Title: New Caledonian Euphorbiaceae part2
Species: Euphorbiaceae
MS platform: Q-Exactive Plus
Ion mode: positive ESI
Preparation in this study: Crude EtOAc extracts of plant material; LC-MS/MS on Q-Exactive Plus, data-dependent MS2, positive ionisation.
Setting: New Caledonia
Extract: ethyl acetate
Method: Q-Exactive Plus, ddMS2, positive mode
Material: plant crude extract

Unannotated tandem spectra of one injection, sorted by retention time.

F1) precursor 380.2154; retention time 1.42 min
m/z:266.1838, abundance:100 | m/z:267.1870, abundance:10 | m/z:380.2150, abundance:34

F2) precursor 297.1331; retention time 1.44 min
m/z:131.0854, abundance:7 | m/z:143.0856, abundance:8 | m/z:145.1012, abundance:49 | m/z:159.1169, abundance:14 | m/z:171.1167, abundance:31 | m/z:173.0961, abundance:33 | m/z:175.0753, abundance:32 | m/z:187.1116, abundance:83 | m/z:188.1150, abundance:9 | m/z:191.1067, abundance:9 | m/z:197.0961, abundance:6 | m/z:205.1221, abundance:9 | m/z:215.1066, abundance:64 | m/z:216.1100, abundance:9 | m/z:217.1221, abundance:8 | m/z:233.1170, abundance:100 | m/z:234.1205, abundance:12 | m/z:261.1121, abundance:9

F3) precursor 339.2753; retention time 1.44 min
m/z:69.0703, abundance:2 | m/z:96.0811, abundance:12 | m/z:113.1075, abundance:4 | m/z:114.0915, abundance:32 | m/z:115.0950, abundance:1 | m/z:131.1179, abundance:2 | m/z:209.1646, abundance:7 | m/z:210.1129, abundance:1 | m/z:226.1913, abundance:3 | m/z:227.1752, abundance:14 | m/z:228.1788, abundance:1 | m/z:322.2476, abundance:2 | m/z:339.2751, abundance:100

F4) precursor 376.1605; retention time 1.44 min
m/z:109.0651, abundance:21 | m/z:137.0598, abundance:26 | m/z:145.0495, abundance:98 | m/z:151.1115, abundance:14 | m/z:155.0703, abundance:68 | m/z:163.0754, abundance:13 | m/z:165.0547, abundance:18 | m/z:175.0754, abundance:14 | m/z:179.1068, abundance:14 | m/z:189.0911, abundance:22 | m/z:193.0857, abundance:16 | m/z:207.1015, abundance:42 | m/z:217.0860, abundance:25 | m/z:235.0965, abundance:19 | m/z:249.1122, abundance:14 | m/z:263.0913, abundance:25 | m/z:295.1175, abundance:100 | m/z:296.1206, abundance:17

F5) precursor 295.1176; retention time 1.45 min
m/z:121.0650, abundance:11 | m/z:135.0804, abundance:11 | m/z:139.0753, abundance:39 | m/z:151.1117, abundance:92 | m/z:161.0960, abundance:11 | m/z:163.0751, abundance:9 | m/z:165.0546, abundance:100 | m/z:165.0909, abundance:11 | m/z:175.0754, abundance:11 | m/z:175.1116, abundance:11 | m/z:179.0705, abundance:10 | m/z:179.1065, abundance:22 | m/z:181.1221, abundance:21 | m/z:189.0909, abundance:25 | m/z:203.1067, abundance:9 | m/z:207.1015, abundance:75 | m/z:221.1172, abundance:18 | m/z:295.1175, abundance:28

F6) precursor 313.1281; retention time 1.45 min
m/z:135.0805, abundance:36 | m/z:139.0754, abundance:31 | m/z:145.1011, abundance:66 | m/z:149.0961, abundance:47 | m/z:161.0959, abundance:41 | m/z:163.0753, abundance:82 | m/z:163.1117, abundance:48 | m/z:173.0961, abundance:79 | m/z:177.0547, abundance:39 | m/z:179.1066, abundance:54 | m/z:180.1144, abundance:76 | m/z:189.0909, abundance:76 | m/z:191.0704, abundance:40 | m/z:191.1066, abundance:86 | m/z:205.1223, abundance:35 | m/z:207.1015, abundance:47 | m/z:217.0858, abundance:63 | m/z:219.1014, abundance:100

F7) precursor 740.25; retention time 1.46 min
m/z:287.0890, abundance:46 | m/z:288.0925, abundance:11 | m/z:301.1046, abundance:2 | m/z:319.1153, abundance:30 | m/z:320.1191, abundance:7 | m/z:337.1259, abundance:4 | m/z:363.1055, abundance:4 | m/z:381.1157, abundance:100 | m/z:382.1190, abundance:28 | m/z:383.1213, abundance:3

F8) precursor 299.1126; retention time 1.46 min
m/z:81.0704, abundance:23 | m/z:95.0496, abundance:16 | m/z:109.0652, abundance:78 | m/z:111.0444, abundance:21 | m/z:127.0392, abundance:29 | m/z:127.0755, abundance:13 | m/z:137.0598, abundance:72 | m/z:139.0392, abundance:12 | m/z:145.0497, abundance:81 | m/z:149.0962, abundance:12 | m/z:155.0704, abundance:55 | m/z:177.0912, abundance:13 | m/z:178.0990, abundance:18 | m/z:189.0911, abundance:16 | m/z:217.0861, abundance:17 | m/z:219.1013, abundance:16 | m/z:235.0976, abundance:12 | m/z:299.1128, abundance:100

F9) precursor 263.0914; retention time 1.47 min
m/z:105.0701, abundance:8 | m/z:119.0858, abundance:21 | m/z:133.0649, abundance:12 | m/z:137.0599, abundance:10 | m/z:143.0856, abundance:9 | m/z:145.1013, abundance:13 | m/z:147.0805, abundance:37 | m/z:148.0884, abundance:60 | m/z:149.0961, abundance:11 | m/z:161.0960, abundance:19 | m/z:171.0805, abundance:10 | m/z:173.0960, abundance:10 | m/z:175.0754, abundance:100 | m/z:176.0792, abundance:11 | m/z:177.0907, abundance:9 | m/z:189.0910, abundance:19 | m/z:193.0860, abundance:17 | m/z:217.0859, abundance:13

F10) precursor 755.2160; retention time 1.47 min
m/z:397.0893, abundance:100 | m/z:398.0905, abundance:11

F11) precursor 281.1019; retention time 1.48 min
m/z:81.0704, abundance:23 | m/z:109.0652, abundance:52 | m/z:127.0391, abundance:37 | m/z:127.0754, abundance:21 | m/z:137.0598, abundance:86 | m/z:137.0960, abundance:19 | m/z:139.0390, abundance:18 | m/z:147.0802, abundance:16 | m/z:149.0965, abundance:21 | m/z:153.0182, abundance:100 | m/z:161.0960, abundance:20 | m/z:165.0912, abundance:30 | m/z:175.0754, abundance:20 | m/z:189.0911, abundance:42 | m/z:193.0860, abundance:46 | m/z:217.0860, abundance:42 | m/z:235.0962, abundance:27 | m/z:263.0911, abundance:17

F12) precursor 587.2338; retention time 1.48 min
m/z:81.0340, abundance:15 | m/z:97.0288, abundance:30 | m/z:97.0652, abundance:15 | m/z:109.0287, abundance:16 | m/z:109.0652, abundance:33 | m/z:111.0443, abundance:39 | m/z:123.0440, abundance:15 | m/z:133.0650, abundance:100 | m/z:143.0704, abundance:15 | m/z:149.0960, abundance:15 | m/z:175.0752, abundance:17 | m/z:187.0754, abundance:24 | m/z:189.0544, abundance:20 | m/z:191.0707, abundance:27 | m/z:193.0859, abundance:44 | m/z:221.0807, abundance:31 | m/z:223.1141, abundance:17 | m/z:241.1225, abundance:17

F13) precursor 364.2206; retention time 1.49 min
m/z:273.0754, abundance:1 | m/z:292.1993, abundance:2 | m/z:346.2100, abundance:57 | m/z:347.2130, abundance:9 | m/z:364.2205, abundance:100

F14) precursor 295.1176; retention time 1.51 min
m/z:121.0649, abundance:10 | m/z:135.0806, abundance:14 | m/z:139.0753, abundance:42 | m/z:147.0803, abundance:10 | m/z:151.1118, abundance:89 | m/z:161.0960, abundance:12 | m/z:163.0756, abundance:11 | m/z:165.0547, abundance:100 | m/z:165.0910, abundance:12 | m/z:175.0748, abundance:11 | m/z:175.1116, abundance:11 | m/z:179.0708, abundance:10 | m/z:179.1066, abundance:20 | m/z:181.1221, abundance:22 | m/z:189.0910, abundance:24 | m/z:207.1014, abundance:74 | m/z:221.1171, abundance:21 | m/z:295.1177, abundance:33

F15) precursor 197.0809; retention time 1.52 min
m/z:55.0186, abundance:2 | m/z:73.0290, abundance:28 | m/z:125.0599, abundance:16 | m/z:137.0598, abundance:4 | m/z:149.0597, abundance:3 | m/z:151.0390, abundance:100 | m/z:151.0745, abundance:4 | m/z:152.0424, abundance:6 | m/z:179.0703, abundance:24 | m/z:180.0737, abundance:2 | m/z:197.0807, abundance:3

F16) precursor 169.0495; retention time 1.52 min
m/z:65.0392, abundance:7 | m/z:81.0340, abundance:6 | m/z:93.0339, abundance:26 | m/z:109.0287, abundance:29 | m/z:110.0378, abundance:3 | m/z:111.0079, abundance:2 | m/z:111.0444, abundance:21 | m/z:114.0914, abundance:3 | m/z:125.0598, abundance:13 | m/z:126.0312, abundance:18 | m/z:141.0546, abundance:100 | m/z:142.0579, abundance:7 | m/z:151.0391, abundance:7 | m/z:154.0261, abundance:4 | m/z:155.0339, abundance:4 | m/z:169.0495, abundance:41

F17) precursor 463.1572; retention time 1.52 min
m/z:205.0472, abundance:100 | m/z:206.0506, abundance:7 | m/z:236.0654, abundance:6 | m/z:266.0758, abundance:15 | m/z:267.0820, abundance:3 | m/z:463.1573, abundance:11

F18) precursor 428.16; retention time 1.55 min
m/z:59.0499, abundance:73 | m/z:69.0341, abundance:100 | m/z:95.0497, abundance:49 | m/z:111.0445, abundance:100 | m/z:123.0443, abundance:68 | m/z:137.0597, abundance:48 | m/z:139.0392, abundance:44 | m/z:147.0807, abundance:45 | m/z:161.0597, abundance:69 | m/z:173.0962, abundance:57 | m/z:175.0755, abundance:61 | m/z:179.0706, abundance:60 | m/z:185.0961, abundance:55 | m/z:189.0917, abundance:49 | m/z:201.0910, abundance:58 | m/z:207.0645, abundance:68 | m/z:229.0862, abundance:53 | m/z:269.1168, abundance:47

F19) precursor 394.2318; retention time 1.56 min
m/z:114.0917, abundance:1 | m/z:266.1838, abundance:29 | m/z:267.1870, abundance:3 | m/z:376.2191, abundance:1 | m/z:377.2039, abundance:1 | m/z:394.2312, abundance:100

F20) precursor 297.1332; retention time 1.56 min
m/z:81.0340, abundance:39 | m/z:109.0286, abundance:16 | m/z:143.0856, abundance:17 | m/z:145.1014, abundance:16 | m/z:153.0182, abundance:66 | m/z:157.1013, abundance:13 | m/z:159.1168, abundance:46 | m/z:169.1011, abundance:17 | m/z:171.1168, abundance:53 | m/z:187.1118, abundance:64 | m/z:197.0963, abundance:15 | m/z:205.1222, abundance:21 | m/z:215.1067, abundance:100 | m/z:233.1172, abundance:50 | m/z:243.1015, abundance:13 | m/z:261.1120, abundance:26 | m/z:279.1224, abundance:16 | m/z:297.1340, abundance:33

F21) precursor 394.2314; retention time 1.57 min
m/z:266.1836, abundance:36 | m/z:267.1867, abundance:10 | m/z:376.2190, abundance:1 | m/z:377.2042, abundance:2 | m/z:378.1965, abundance:1 | m/z:394.2310, abundance:100

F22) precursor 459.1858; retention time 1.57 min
m/z:59.0498, abundance:80 | m/z:89.0601, abundance:94 | m/z:95.0497, abundance:51 | m/z:109.0652, abundance:45 | m/z:111.0443, abundance:60 | m/z:125.0598, abundance:48 | m/z:133.0649, abundance:92 | m/z:147.0804, abundance:51 | m/z:163.0756, abundance:40 | m/z:175.0750, abundance:55 | m/z:211.1119, abundance:82 | m/z:239.1065, abundance:100 | m/z:243.1009, abundance:42 | m/z:257.1166, abundance:62 | m/z:267.1018, abundance:76 | m/z:285.1121, abundance:44 | m/z:289.1431, abundance:44 | m/z:313.1054, abundance:42

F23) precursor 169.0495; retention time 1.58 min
m/z:81.0340, abundance:6 | m/z:109.0286, abundance:31 | m/z:111.0442, abundance:4 | m/z:126.0312, abundance:18 | m/z:134.9199, abundance:2 | m/z:141.0545, abundance:100 | m/z:142.0579, abundance:6 | m/z:142.1226, abundance:2 | m/z:154.0261, abundance:4 | m/z:155.0339, abundance:6 | m/z:169.0495, abundance:38

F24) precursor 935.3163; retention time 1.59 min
m/z:185.0420, abundance:4 | m/z:317.0988, abundance:2 | m/z:371.1100, abundance:8 | m/z:417.1566, abundance:4 | m/z:433.1479, abundance:2 | m/z:461.1421, abundance:27 | m/z:462.1454, abundance:4 | m/z:479.1528, abundance:100 | m/z:480.1559, abundance:17

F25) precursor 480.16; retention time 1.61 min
m/z:64.0140, abundance:18 | m/z:185.0425, abundance:21 | m/z:317.1013, abundance:9 | m/z:345.0966, abundance:2 | m/z:371.1108, abundance:50 | m/z:372.1154, abundance:17 | m/z:373.1192, abundance:2 | m/z:417.1141, abundance:11 | m/z:417.1534, abundance:11 | m/z:418.1563, abundance:6 | m/z:433.1478, abundance:17 | m/z:434.1500, abundance:6 | m/z:435.1604, abundance:5 | m/z:447.1262, abundance:5 | m/z:461.1429, abundance:100 | m/z:462.1457, abundance:41 | m/z:463.1477, abundance:6 | m/z:480.1567, abundance:48

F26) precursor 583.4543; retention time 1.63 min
m/z:96.0812, abundance:24 | m/z:114.0916, abundance:100 | m/z:131.1178, abundance:13 | m/z:209.1649, abundance:53 | m/z:226.1914, abundance:24 | m/z:227.1753, abundance:61 | m/z:228.1594, abundance:22 | m/z:244.2019, abundance:27 | m/z:322.2487, abundance:43 | m/z:339.2752, abundance:18 | m/z:340.2589, abundance:35 | m/z:357.2862, abundance:31 | m/z:435.3332, abundance:12 | m/z:453.3437, abundance:27 | m/z:470.3701, abundance:34 | m/z:565.4432, abundance:19 | m/z:566.4309, abundance:17 | m/z:583.4540, abundance:37

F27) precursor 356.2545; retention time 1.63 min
m/z:85.0653, abundance:9 | m/z:96.0813, abundance:7 | m/z:113.0600, abundance:6 | m/z:113.1077, abundance:3 | m/z:114.0916, abundance:100 | m/z:115.0950, abundance:5 | m/z:131.1181, abundance:11 | m/z:190.1229, abundance:3 | m/z:207.1496, abundance:2 | m/z:208.1333, abundance:17 | m/z:226.1916, abundance:2 | m/z:227.1754, abundance:13 | m/z:228.1595, abundance:2 | m/z:244.2021, abundance:5 | m/z:338.2431, abundance:2

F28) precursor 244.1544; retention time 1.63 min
m/z:85.0653, abundance:72 | m/z:86.0686, abundance:4 | m/z:113.0600, abundance:45 | m/z:114.0639, abundance:3 | m/z:114.0916, abundance:100 | m/z:115.0949, abundance:6 | m/z:132.1020, abundance:17

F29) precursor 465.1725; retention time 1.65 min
m/z:114.1110, abundance:1 | m/z:182.8373, abundance:1 | m/z:209.8479, abundance:1 | m/z:433.1457, abundance:1 | m/z:434.1488, abundance:1 | m/z:447.1633, abundance:3 | m/z:448.0197, abundance:1 | m/z:465.1725, abundance:100

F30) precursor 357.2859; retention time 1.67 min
m/z:58.0657, abundance:3 | m/z:96.0811, abundance:15 | m/z:113.1074, abundance:5 | m/z:114.0916, abundance:100 | m/z:115.0950, abundance:6 | m/z:131.1179, abundance:29 | m/z:209.1646, abundance:22 | m/z:226.1912, abundance:9 | m/z:227.1752, abundance:97 | m/z:228.1587, abundance:3 | m/z:228.1788, abundance:10 | m/z:244.2018, abundance:50 | m/z:245.2059, abundance:6 | m/z:322.2486, abundance:10 | m/z:339.2749, abundance:12 | m/z:340.2583, abundance:30 | m/z:341.2628, abundance:5 | m/z:357.2857, abundance:44
